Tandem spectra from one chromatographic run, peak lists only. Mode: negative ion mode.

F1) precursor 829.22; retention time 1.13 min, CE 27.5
high (> 50 %): m/z 665.08 / 666.15
mid (15–50 %): m/z 503.00 / 504.00 / 750.02 / 767.95
low (≤ 15 %): m/z 340.99 / 342.00 / 442.80 / 443.73 / 587.01 / 587.97 / 605.85 / 708.26 / 749.23 / 767.01

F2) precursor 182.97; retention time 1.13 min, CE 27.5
high (> 50 %): m/z 165.02

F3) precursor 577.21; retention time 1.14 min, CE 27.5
high (> 50 %): m/z 383.01
mid (15–50 %): m/z 178.89 / 221.11 / 300.22 / 340.99 / 397.05
low (≤ 15 %): m/z 253.14 / 322.06 / 384.22 / 398.16 / 415.22 / 443.13

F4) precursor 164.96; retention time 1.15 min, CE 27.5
high (> 50 %): m/z 136.96 / 164.93
low (≤ 15 %): m/z 120.92 / 137.99 / 149.01

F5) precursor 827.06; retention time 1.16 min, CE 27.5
high (> 50 %): m/z 665.04 / 749.11
mid (15–50 %): m/z 341.06 / 383.14 / 485.18 / 502.98 / 545.23 / 586.89 / 604.82 / 767.12 / 809.02
low (≤ 15 %): m/z 323.14 / 442.88 / 707.39

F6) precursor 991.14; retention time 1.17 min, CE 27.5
high (> 50 %): m/z 828.06
mid (15–50 %): m/z 485.15 / 486.19 / 665.03 / 666.01 / 750.09 / 827.23 / 912.14
low (≤ 15 %): m/z 383.17 / 384.22 / 605.04 / 606.02 / 708.40 / 749.02 / 768.03 / 870.38 / 911.16 / 930.06

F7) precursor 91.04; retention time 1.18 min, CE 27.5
high (> 50 %): m/z 90.90
low (≤ 15 %): m/z 59.02 / 70.93 / 88.98

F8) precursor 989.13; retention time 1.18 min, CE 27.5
high (> 50 %): m/z 665.13 / 826.98
mid (15–50 %): m/z 485.19 / 503.06 / 604.93 / 749.01 / 911.31
low (≤ 15 %): m/z 383.22 / 545.23 / 647.17 / 707.31 / 767.07 / 869.35 / 910.67 / 929.10

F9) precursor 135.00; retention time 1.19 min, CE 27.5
high (> 50 %): m/z 134.99
low (≤ 15 %): m/z 91.05 / 91.93

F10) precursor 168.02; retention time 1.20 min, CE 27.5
high (> 50 %): m/z 123.97 / 148.04

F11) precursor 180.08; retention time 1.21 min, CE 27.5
high (> 50 %): m/z 163.01
low (≤ 15 %): m/z 92.85 / 118.99 / 135.90 / 164.02 / 180.05

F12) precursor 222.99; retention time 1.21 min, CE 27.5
high (> 50 %): m/z 206.07
mid (15–50 %): m/z 205.01

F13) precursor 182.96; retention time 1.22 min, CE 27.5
high (> 50 %): m/z 164.95

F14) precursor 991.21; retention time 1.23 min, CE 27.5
high (> 50 %): m/z 666.11 / 828.04
mid (15–50 %): m/z 485.17 / 486.13 / 606.13 / 665.05 / 749.28 / 750.08 / 827.22 / 911.98 / 930.03
low (≤ 15 %): m/z 503.05 / 503.96 / 605.04 / 708.29 / 767.07 / 768.03 / 870.43

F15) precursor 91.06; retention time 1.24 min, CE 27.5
high (> 50 %): m/z 91.01
low (≤ 15 %): m/z 58.97 / 70.90 / 88.94

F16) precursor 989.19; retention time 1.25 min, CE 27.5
high (> 50 %): m/z 485.20 / 665.12 / 827.16
mid (15–50 %): m/z 605.01 / 748.98 / 911.03
low (≤ 15 %): m/z 383.16 / 503.01 / 707.22 / 766.98 / 826.56 / 869.36 / 928.98

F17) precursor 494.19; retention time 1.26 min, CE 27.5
high (> 50 %): m/z 161.17 / 434.22 / 455.17 / 464.13
mid (15–50 %): m/z 330.17 / 372.17 / 413.22 / 415.42 / 475.03 / 476.29 / 477.52 / 485.20
low (≤ 15 %): m/z 191.83 / 221.40 / 237.45 / 396.25 / 421.27 / 451.14

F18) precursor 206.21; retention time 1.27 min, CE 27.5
high (> 50 %): m/z 161.94 / 187.98
low (≤ 15 %): m/z 108.02 / 162.90 / 189.03

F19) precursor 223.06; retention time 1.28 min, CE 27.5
high (> 50 %): m/z 206.05
mid (15–50 %): m/z 204.99

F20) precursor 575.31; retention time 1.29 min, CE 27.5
high (> 50 %): m/z 515.34 / 536.06 / 545.11
mid (15–50 %): m/z 494.08
low (≤ 15 %): m/z 221.03 / 244.14 / 344.17 / 485.25 / 557.43

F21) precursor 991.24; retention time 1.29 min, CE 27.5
high (> 50 %): m/z 666.09 / 828.13
mid (15–50 %): m/z 503.03 / 504.13 / 605.94 / 665.11 / 749.13 / 750.06 / 768.01 / 827.08 / 912.15 / 972.00
low (≤ 15 %): m/z 604.89 / 707.34 / 708.26 / 767.08 / 911.24 / 930.06

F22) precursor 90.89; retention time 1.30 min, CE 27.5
high (> 50 %): m/z 90.93
low (≤ 15 %): m/z 58.93 / 71.00 / 88.99

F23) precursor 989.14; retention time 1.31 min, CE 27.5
high (> 50 %): m/z 665.08 / 827.05
mid (15–50 %): m/z 545.15 / 604.99 / 749.22 / 767.13 / 911.18
low (≤ 15 %): m/z 383.13 / 485.17 / 503.04 / 574.72 / 647.05 / 707.50 / 748.60 / 809.59 / 869.14 / 928.93 / 971.18

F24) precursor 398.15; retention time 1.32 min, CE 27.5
high (> 50 %): m/z 218.02
low (≤ 15 %): m/z 175.12 / 219.00

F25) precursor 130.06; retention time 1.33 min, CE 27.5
high (> 50 %): m/z 130.14

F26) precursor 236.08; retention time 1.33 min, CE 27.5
high (> 50 %): m/z 192.02

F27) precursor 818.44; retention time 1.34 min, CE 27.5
high (> 50 %): m/z 737.21 / 758.29 / 779.16
mid (15–50 %): m/z 656.13 / 677.46 / 698.14 / 788.17
low (≤ 15 %): m/z 617.29 / 707.20 / 779.94

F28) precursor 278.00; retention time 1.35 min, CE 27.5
high (> 50 %): m/z 187.96
mid (15–50 %): m/z 229.98
low (≤ 15 %): m/z 101.05 / 115.99 / 158.03 / 160.88 / 218.10 / 260.00

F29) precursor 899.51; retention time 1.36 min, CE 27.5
high (> 50 %): m/z 818.20 / 839.29 / 860.24
mid (15–50 %): m/z 737.24 / 758.28 / 779.22 / 788.30 / 869.15
low (≤ 15 %): m/z 485.15 / 647.30 / 698.25 / 707.10 / 809.28 / 818.88 / 827.03 / 839.96 / 860.99 / 869.80

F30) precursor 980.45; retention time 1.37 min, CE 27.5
high (> 50 %): m/z 899.35 / 920.28 / 941.28
mid (15–50 %): m/z 779.21 / 818.14 / 839.25 / 860.34 / 869.18 / 950.23
low (≤ 15 %): m/z 728.29 / 788.17

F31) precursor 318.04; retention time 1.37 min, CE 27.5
high (> 50 %): m/z 274.16

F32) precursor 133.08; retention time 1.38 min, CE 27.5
high (> 50 %): m/z 133.13

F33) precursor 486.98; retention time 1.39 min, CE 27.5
high (> 50 %): m/z 243.19

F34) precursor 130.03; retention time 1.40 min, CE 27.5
high (> 50 %): m/z 130.11

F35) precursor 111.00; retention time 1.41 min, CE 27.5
high (> 50 %): m/z 110.93

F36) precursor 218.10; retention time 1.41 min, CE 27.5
high (> 50 %): m/z 87.91
low (≤ 15 %): m/z 146.01

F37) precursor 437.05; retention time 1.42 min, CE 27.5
high (> 50 %): m/z 218.13

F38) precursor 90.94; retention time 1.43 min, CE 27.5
high (> 50 %): m/z 90.89
low (≤ 15 %): m/z 59.07 / 70.93 / 75.00 / 88.99

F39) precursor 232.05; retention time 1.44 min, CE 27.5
high (> 50 %): m/z 152.00
low (≤ 15 %): m/z 79.88 / 80.93 / 150.92 / 152.99

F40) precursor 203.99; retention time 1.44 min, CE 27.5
high (> 50 %): m/z 160.14

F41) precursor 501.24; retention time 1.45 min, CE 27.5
high (> 50 %): m/z 483.18
mid (15–50 %): m/z 465.19 / 471.18 / 484.31
low (≤ 15 %): m/z 391.24 / 409.17 / 421.30 / 427.10 / 439.15 / 453.23 / 466.25 / 472.26

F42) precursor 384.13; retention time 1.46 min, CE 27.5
high (> 50 %): m/z 134.93 / 248.05
mid (15–50 %): m/z 175.91 / 188.08 / 254.02
low (≤ 15 %): m/z 128.94 / 134.10 / 136.05 / 249.10 / 282.98

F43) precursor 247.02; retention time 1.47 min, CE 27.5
high (> 50 %): m/z 117.89 / 127.90

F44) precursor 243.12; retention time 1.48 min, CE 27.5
high (> 50 %): m/z 198.04
mid (15–50 %): m/z 201.12
low (≤ 15 %): m/z 180.03

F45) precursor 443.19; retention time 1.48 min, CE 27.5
high (> 50 %): m/z 326.15 / 399.18 / 401.17
mid (15–50 %): m/z 327.22 / 357.24 / 381.17 / 400.40 / 402.11 / 425.13
low (≤ 15 %): m/z 282.17 / 314.15 / 339.14 / 340.25 / 355.20 / 358.31 / 382.21 / 383.15 / 426.19

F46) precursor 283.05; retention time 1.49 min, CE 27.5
high (> 50 %): m/z 96.83
mid (15–50 %): m/z 203.11

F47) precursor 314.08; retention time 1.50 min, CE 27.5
high (> 50 %): m/z 152.01

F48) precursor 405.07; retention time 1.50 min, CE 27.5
high (> 50 %): m/z 153.83 / 225.06 / 360.64 / 361.27 / 362.10
mid (15–50 %): m/z 178.96 / 182.92 / 242.05 / 317.15 / 333.25 / 343.41 / 347.03 / 349.10 / 376.13 / 386.25 / 388.25
low (≤ 15 %): m/z 341.63 / 387.37

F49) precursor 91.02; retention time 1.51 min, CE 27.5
high (> 50 %): m/z 90.90
low (≤ 15 %): m/z 59.02 / 70.97 / 88.94

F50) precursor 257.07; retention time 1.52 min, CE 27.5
high (> 50 %): m/z 166.94
low (≤ 15 %): m/z 152.07 / 168.00 / 209.04

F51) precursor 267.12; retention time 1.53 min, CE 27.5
high (> 50 %): m/z 134.91

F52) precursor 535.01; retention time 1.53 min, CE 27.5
high (> 50 %): m/z 267.21

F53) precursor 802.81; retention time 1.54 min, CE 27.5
high (> 50 %): m/z 267.06 / 534.93

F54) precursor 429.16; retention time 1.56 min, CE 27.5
high (> 50 %): m/z 134.92

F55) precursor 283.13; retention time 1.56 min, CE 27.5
high (> 50 %): m/z 150.93

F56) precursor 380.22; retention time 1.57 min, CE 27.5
high (> 50 %): m/z 308.21
mid (15–50 %): m/z 362.15
low (≤ 15 %): m/z 263.09 / 309.20

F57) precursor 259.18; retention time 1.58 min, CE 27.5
high (> 50 %): m/z 128.00
mid (15–50 %): m/z 241.16

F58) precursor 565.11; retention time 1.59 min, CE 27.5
high (> 50 %): m/z 282.00

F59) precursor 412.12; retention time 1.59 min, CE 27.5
high (> 50 %): m/z 283.01
mid (15–50 %): m/z 135.01
low (≤ 15 %): m/z 128.04

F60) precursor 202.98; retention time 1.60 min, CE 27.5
high (> 50 %): m/z 123.01 / 172.94
low (≤ 15 %): m/z 121.01 / 124.04 / 160.11 / 174.11 / 202.97

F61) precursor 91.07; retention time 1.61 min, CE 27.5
high (> 50 %): m/z 90.94
low (≤ 15 %): m/z 58.99 / 71.03 / 89.04

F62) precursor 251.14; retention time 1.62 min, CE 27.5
high (> 50 %): m/z 134.96
low (≤ 15 %): m/z 136.03

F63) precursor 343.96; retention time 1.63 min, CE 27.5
high (> 50 %): m/z 300.17
mid (15–50 %): m/z 190.07 / 282.21
low (≤ 15 %): m/z 233.96 / 285.12 / 302.02 / 326.17

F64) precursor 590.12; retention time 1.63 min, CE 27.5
high (> 50 %): m/z 506.96
mid (15–50 %): m/z 244.37 / 245.00 / 344.06
low (≤ 15 %): m/z 300.05 / 455.27 / 572.26

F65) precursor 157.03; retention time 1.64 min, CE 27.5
high (> 50 %): m/z 115.07
mid (15–50 %): m/z 157.04

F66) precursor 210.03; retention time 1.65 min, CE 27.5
high (> 50 %): m/z 192.04

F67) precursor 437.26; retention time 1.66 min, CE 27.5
high (> 50 %): m/z 419.21
mid (15–50 %): m/z 308.24 / 362.26 / 420.24
low (≤ 15 %): m/z 127.92 / 241.14 / 275.11 / 290.11 / 309.19 / 363.22

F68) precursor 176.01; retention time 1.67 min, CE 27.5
high (> 50 %): m/z 176.02
low (≤ 15 %): m/z 113.06 / 132.89 / 146.05 / 147.32 / 148.04 / 148.93 / 157.05

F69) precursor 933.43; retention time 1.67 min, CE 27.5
high (> 50 %): m/z 915.32
mid (15–50 %): m/z 916.33
low (≤ 15 %): m/z 743.37 / 897.32

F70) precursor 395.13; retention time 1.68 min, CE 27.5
high (> 50 %): m/z 241.00
mid (15–50 %): m/z 152.97 / 315.05
low (≤ 15 %): m/z 233.09 / 242.00 / 274.05

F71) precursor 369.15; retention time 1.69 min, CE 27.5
high (> 50 %): m/z 199.13 / 202.02 / 243.01 / 261.06 / 352.04
mid (15–50 %): m/z 181.01 / 249.09 / 271.15 / 279.05
low (≤ 15 %): m/z 169.02 / 210.98 / 231.02 / 289.03 / 296.07 / 307.11 / 309.10 / 350.93

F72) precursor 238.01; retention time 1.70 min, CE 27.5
high (> 50 %): m/z 194.07

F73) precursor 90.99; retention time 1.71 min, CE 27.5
high (> 50 %): m/z 90.95
low (≤ 15 %): m/z 58.95 / 71.01 / 89.00

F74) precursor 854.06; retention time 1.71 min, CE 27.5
high (> 50 %): m/z 501.06 / 725.19
mid (15–50 %): m/z 372.05
low (≤ 15 %): m/z 272.14 / 581.19 / 836.28

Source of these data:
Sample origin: Rattus norvegicus
Instrument: Thermo Q Exactive Orbitrap
Material: brain tissue
Method: negative mode, reversed phase C18-PFP
Sample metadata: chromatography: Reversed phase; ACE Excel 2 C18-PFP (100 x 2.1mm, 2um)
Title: Cocaine administration and withdrawal
